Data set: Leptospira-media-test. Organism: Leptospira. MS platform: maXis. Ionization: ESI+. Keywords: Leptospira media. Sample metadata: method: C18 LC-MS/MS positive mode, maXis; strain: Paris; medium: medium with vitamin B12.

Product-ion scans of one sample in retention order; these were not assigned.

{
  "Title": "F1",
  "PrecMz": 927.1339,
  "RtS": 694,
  "mzs": [283.2654, 311.2971, 312.2983, 284.2674, 133.0869, 841.5519, 842.0588, 283.2230, 927.1382, 89.0612, 239.2382, 287.1503, 481.2595, 842.5612],
  "intensities": [100, 83, 21, 19, 11, 7, 5, 5, 5, 5, 4, 3, 3, 3]
}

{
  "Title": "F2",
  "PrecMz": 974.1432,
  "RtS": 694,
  "mzs": [974.1423, 311.2959, 283.2654, 284.2654, 312.2991, 133.0853, 970.6257, 313.3066, 886.0854, 349.1849, 89.0612, 311.2283, 887.0960, 887.5900, 437.2357, 719.4982, 864.0720],
  "intensities": [100, 100, 75, 17, 16, 15, 5, 4, 4, 4, 4, 4, 4, 3, 3, 3, 3]
}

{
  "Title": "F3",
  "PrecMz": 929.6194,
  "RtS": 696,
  "mzs": [929.6139, 283.2638, 311.2956, 312.2998, 284.2682, 133.0876, 927.1391, 525.2912, 177.1128, 841.5723, 89.0610, 927.6536, 349.1804, 285.2682, 221.1346, 437.2388, 393.2192, 261.1261],
  "intensities": [100, 76, 69, 19, 17, 9, 4, 4, 4, 4, 3, 3, 3, 3, 3, 3, 3, 2]
}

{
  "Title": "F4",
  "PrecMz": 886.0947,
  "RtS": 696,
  "mzs": [886.0872, 311.2970, 283.2641, 284.2685, 312.3025, 133.0879, 89.0615, 313.3029, 199.0978, 883.5878, 327.2050, 627.0381, 177.1119, 481.2568, 884.5522, 285.2759],
  "intensities": [100, 68, 67, 15, 13, 6, 5, 4, 3, 3, 2, 2, 2, 2, 2, 2]
}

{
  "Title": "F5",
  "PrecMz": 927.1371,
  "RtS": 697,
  "mzs": [283.2631, 311.2957, 284.2670, 842.0626, 312.2975, 841.5579, 133.0882, 842.5596, 177.1134, 375.2040, 89.0608, 927.1265, 109.1022, 331.1739, 349.1871, 525.2903, 285.2706, 313.3056],
  "intensities": [100, 97, 19, 18, 18, 13, 9, 8, 7, 6, 6, 5, 4, 4, 4, 4, 4, 3]
}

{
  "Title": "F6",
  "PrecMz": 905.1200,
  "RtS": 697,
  "mzs": [311.2948, 283.2660, 312.2978, 284.2680, 133.0854, 177.1142, 821.0443, 820.0441, 902.0986, 481.2576, 905.1229, 820.5505, 819.5433, 155.0739, 419.2276, 863.5769, 313.3033, 393.2154],
  "intensities": [100, 89, 16, 14, 9, 7, 6, 6, 6, 5, 5, 5, 4, 4, 3, 3, 3, 3]
}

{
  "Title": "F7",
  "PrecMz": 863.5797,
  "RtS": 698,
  "mzs": [863.5737, 283.2648, 311.2968, 312.2999, 284.2650, 133.0824, 177.1132, 89.0618, 393.2243, 455.3379],
  "intensities": [100, 61, 57, 16, 9, 5, 5, 3, 3, 2]
}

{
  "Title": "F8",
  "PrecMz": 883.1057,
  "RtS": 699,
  "mzs": [283.2639, 311.2954, 312.2991, 284.2665, 133.0850, 798.0309, 89.0607, 177.1126, 267.2672, 798.5384, 525.2994, 799.0284, 797.5323, 859.0406, 239.2378, 243.1230],
  "intensities": [100, 94, 21, 18, 9, 8, 6, 6, 6, 5, 5, 4, 4, 4, 3, 3]
}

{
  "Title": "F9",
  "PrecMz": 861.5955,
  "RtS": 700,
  "mzs": [283.2640, 311.2954, 312.2989, 284.2671, 133.0840, 481.2649, 239.2372, 776.0219, 327.2924, 331.1743, 703.5028],
  "intensities": [100, 80, 29, 23, 13, 6, 5, 5, 4, 4, 4]
}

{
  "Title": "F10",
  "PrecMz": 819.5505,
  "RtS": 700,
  "mzs": [819.5453, 283.2637, 311.2971, 284.2691, 312.2999, 133.0872, 313.3153],
  "intensities": [100, 50, 40, 11, 7, 5, 4]
}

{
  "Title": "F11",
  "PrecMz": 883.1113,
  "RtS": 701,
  "mzs": [311.2959, 283.2648, 312.2994, 798.0278, 284.2670, 133.0878, 797.5289, 177.1118, 883.0998, 798.5457, 89.0592, 313.2956, 703.5067, 799.0358, 287.1521, 331.1823],
  "intensities": [100, 100, 22, 19, 17, 12, 8, 7, 6, 5, 5, 5, 4, 4, 4, 4]
}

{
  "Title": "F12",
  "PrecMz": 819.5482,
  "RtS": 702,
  "mzs": [819.5411, 311.2964, 283.2628, 312.2969, 284.2702, 133.0840, 109.1010, 299.0640],
  "intensities": [100, 32, 28, 8, 6, 5, 5, 4]
}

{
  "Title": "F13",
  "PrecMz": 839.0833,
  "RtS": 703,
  "mzs": [311.2951, 283.2647, 284.2701, 312.3013, 133.0863, 313.2996, 814.4965],
  "intensities": [100, 68, 29, 21, 12, 8, 6]
}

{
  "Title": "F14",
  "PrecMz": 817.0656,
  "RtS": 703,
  "mzs": [283.2644, 311.2964, 814.5341, 815.0396, 312.3017, 815.5297, 284.2641, 133.0852],
  "intensities": [100, 80, 30, 17, 15, 13, 12, 9]
}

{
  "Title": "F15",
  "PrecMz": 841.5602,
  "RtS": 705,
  "mzs": [841.5590, 311.2961, 283.2652, 312.3010, 284.2702, 285.2672, 177.1108],
  "intensities": [100, 44, 44, 9, 8, 6, 5]
}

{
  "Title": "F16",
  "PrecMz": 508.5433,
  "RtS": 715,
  "mzs": [508.5470, 117.9612, 256.2688, 115.9649],
  "intensities": [100, 7, 6, 6]
}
